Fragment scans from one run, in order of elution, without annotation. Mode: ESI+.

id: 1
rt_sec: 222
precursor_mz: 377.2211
mz_values: [111.118, 167.071, 167.126, 231.090, 231.188, 249.101, 250.103, 267.111, 335.237, 377.225]
intensity_values: [18, 12, 14, 32, 28, 100, 23, 37, 14, 21]

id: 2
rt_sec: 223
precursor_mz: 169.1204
mz_values: [78.029, 85.073, 101.906, 111.116, 111.134, 123.056, 129.127, 129.148, 135.010, 169.121]
intensity_values: [4, 4, 4, 28, 5, 3, 23, 4, 4, 100]

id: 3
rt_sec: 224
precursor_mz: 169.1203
mz_values: [84.980, 109.064, 111.083, 111.119, 112.045, 129.132, 146.116, 151.018, 153.131, 169.120]
intensity_values: [7, 7, 9, 21, 8, 10, 10, 10, 11, 100]

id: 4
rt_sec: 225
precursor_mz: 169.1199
mz_values: [89.065, 101.021, 111.114, 114.042, 128.974, 129.127, 148.086, 151.935, 157.077, 169.120]
intensity_values: [17, 11, 14, 14, 10, 13, 17, 12, 5, 100]

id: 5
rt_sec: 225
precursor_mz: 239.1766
mz_values: [102.050, 117.055, 120.060, 129.068, 166.109, 175.117, 184.123, 185.087, 186.120, 239.176]
intensity_values: [17, 19, 18, 18, 21, 58, 89, 21, 16, 100]

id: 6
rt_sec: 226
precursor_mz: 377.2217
mz_values: [84.958, 167.075, 185.082, 221.106, 231.092, 247.240, 249.101, 250.105, 267.111, 309.198]
intensity_values: [9, 8, 14, 8, 21, 8, 100, 32, 31, 8]

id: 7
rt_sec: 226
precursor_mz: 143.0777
mz_values: [82.951, 97.972, 97.989, 125.024, 125.066, 125.988, 132.051, 141.075]
intensity_values: [78, 67, 76, 100, 20, 57, 22, 24]

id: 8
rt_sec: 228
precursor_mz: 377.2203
mz_values: [164.909, 224.006, 231.090, 232.097, 249.100, 250.102, 267.113, 281.041, 343.202, 377.221]
intensity_values: [21, 20, 86, 20, 100, 41, 42, 21, 21, 31]

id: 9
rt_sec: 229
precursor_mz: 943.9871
mz_values: [277.218, 293.173, 313.044, 330.845, 332.964, 418.035, 604.886, 625.044, 761.593, 943.984]
intensity_values: [18, 25, 21, 24, 22, 24, 21, 19, 18, 100]

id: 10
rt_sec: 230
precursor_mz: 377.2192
mz_values: [90.978, 204.893, 210.136, 231.089, 233.048, 249.101, 251.103, 267.108, 317.231, 367.040]
intensity_values: [20, 16, 20, 35, 17, 100, 23, 23, 16, 17]

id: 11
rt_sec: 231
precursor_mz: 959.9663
mz_values: [281.814, 283.044, 630.877, 683.007, 748.542, 760.622, 785.622, 810.053, 865.790, 959.977]
intensity_values: [40, 36, 28, 28, 30, 36, 33, 41, 30, 100]

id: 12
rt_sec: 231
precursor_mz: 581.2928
mz_values: [199.050, 200.875, 217.022, 266.091, 288.893, 339.013, 434.750, 434.978, 442.883, 581.289]
intensity_values: [13, 14, 21, 14, 16, 20, 18, 14, 16, 100]

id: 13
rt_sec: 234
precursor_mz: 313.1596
mz_values: [133.086, 166.089, 166.116, 169.121, 184.124, 189.038, 196.086, 203.094, 239.178, 313.161]
intensity_values: [32, 26, 17, 20, 23, 24, 17, 25, 44, 100]

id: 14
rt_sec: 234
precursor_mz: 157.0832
mz_values: [115.963, 116.975, 157.084]
intensity_values: [14, 21, 100]

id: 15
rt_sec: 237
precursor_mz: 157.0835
mz_values: [142.968, 157.083]
intensity_values: [20, 100]

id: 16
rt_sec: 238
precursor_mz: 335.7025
mz_values: [89.058, 131.069, 144.078, 175.092, 210.113, 221.147, 249.109, 278.836, 295.168, 313.161]
intensity_values: [100, 61, 69, 60, 58, 57, 61, 75, 61, 68]

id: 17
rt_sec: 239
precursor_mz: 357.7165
mz_values: [133.082, 144.075, 166.089, 177.114, 188.102, 189.044, 189.109, 210.120, 221.140, 232.129]
intensity_values: [42, 49, 100, 33, 46, 40, 32, 37, 33, 35]

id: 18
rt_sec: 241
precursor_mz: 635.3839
mz_values: [89.059, 131.004, 131.071, 133.085, 134.087, 177.116, 267.182, 427.091, 487.229, 635.380]
intensity_values: [44, 27, 23, 25, 20, 41, 20, 21, 20, 100]

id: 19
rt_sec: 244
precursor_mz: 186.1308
mz_values: [120.066, 126.060, 127.092, 162.001, 163.114, 166.113, 175.115, 181.125, 184.120, 186.130]
intensity_values: [33, 26, 34, 26, 100, 26, 26, 37, 87, 74]

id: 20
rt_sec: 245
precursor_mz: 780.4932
mz_values: [89.059, 133.084, 159.092, 179.132, 445.909, 463.967, 553.407, 717.745, 777.653, 780.493]
intensity_values: [21, 47, 13, 13, 14, 23, 12, 13, 14, 100]

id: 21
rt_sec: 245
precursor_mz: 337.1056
mz_values: [102.051, 146.968, 175.108, 209.110, 294.069, 297.050, 299.020, 300.903, 319.216, 337.106]
intensity_values: [20, 23, 18, 31, 20, 18, 22, 23, 20, 100]

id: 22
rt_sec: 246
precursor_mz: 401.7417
mz_values: [133.085, 144.080, 166.089, 179.007, 208.138, 210.120, 225.094, 271.083, 282.055, 342.029]
intensity_values: [67, 52, 100, 58, 54, 63, 52, 52, 57, 66]

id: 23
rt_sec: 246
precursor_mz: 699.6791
mz_values: [347.177, 424.494, 507.504, 553.496, 553.540, 554.049, 562.552, 563.057, 563.539, 657.986]
intensity_values: [21, 22, 27, 27, 100, 23, 33, 30, 21, 21]

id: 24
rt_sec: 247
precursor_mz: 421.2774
mz_values: [89.060, 166.085, 177.112, 210.079, 210.110, 239.063, 254.146, 276.153, 285.044, 296.221]
intensity_values: [45, 36, 92, 47, 100, 34, 41, 42, 35, 46]

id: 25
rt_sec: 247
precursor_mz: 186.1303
mz_values: [93.048, 129.068, 145.103, 153.072, 163.114, 168.092, 175.119, 181.125, 184.126, 186.130]
intensity_values: [24, 34, 42, 25, 100, 27, 26, 33, 78, 54]

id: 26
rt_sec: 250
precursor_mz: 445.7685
mz_values: [178.115, 205.095, 210.119, 215.023, 221.141, 254.149, 298.102, 301.130, 334.170, 335.097]
intensity_values: [56, 50, 60, 50, 100, 44, 50, 43, 43, 79]

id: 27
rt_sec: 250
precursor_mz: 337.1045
mz_values: [209.028, 237.167, 246.169, 251.957, 294.950, 295.110, 311.127, 318.144, 335.246, 337.107]
intensity_values: [12, 12, 13, 13, 11, 13, 12, 13, 12, 100]

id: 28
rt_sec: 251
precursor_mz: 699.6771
mz_values: [431.432, 451.496, 451.987, 492.681, 553.548, 556.197, 562.549, 563.045, 609.442, 624.603]
intensity_values: [44, 66, 36, 43, 100, 38, 47, 51, 44, 41]

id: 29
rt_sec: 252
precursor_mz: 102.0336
mz_values: [79.016, 88.024, 90.296, 90.525, 99.530, 100.192]
intensity_values: [27, 38, 18, 50, 100, 14]

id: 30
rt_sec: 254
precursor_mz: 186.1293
mz_values: [126.091, 130.078, 143.089, 153.077, 164.052, 165.087, 175.113, 180.051, 181.130, 184.121]
intensity_values: [35, 43, 35, 36, 39, 38, 100, 46, 36, 92]

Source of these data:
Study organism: Homo sapiens
Instrument: maXis
Sample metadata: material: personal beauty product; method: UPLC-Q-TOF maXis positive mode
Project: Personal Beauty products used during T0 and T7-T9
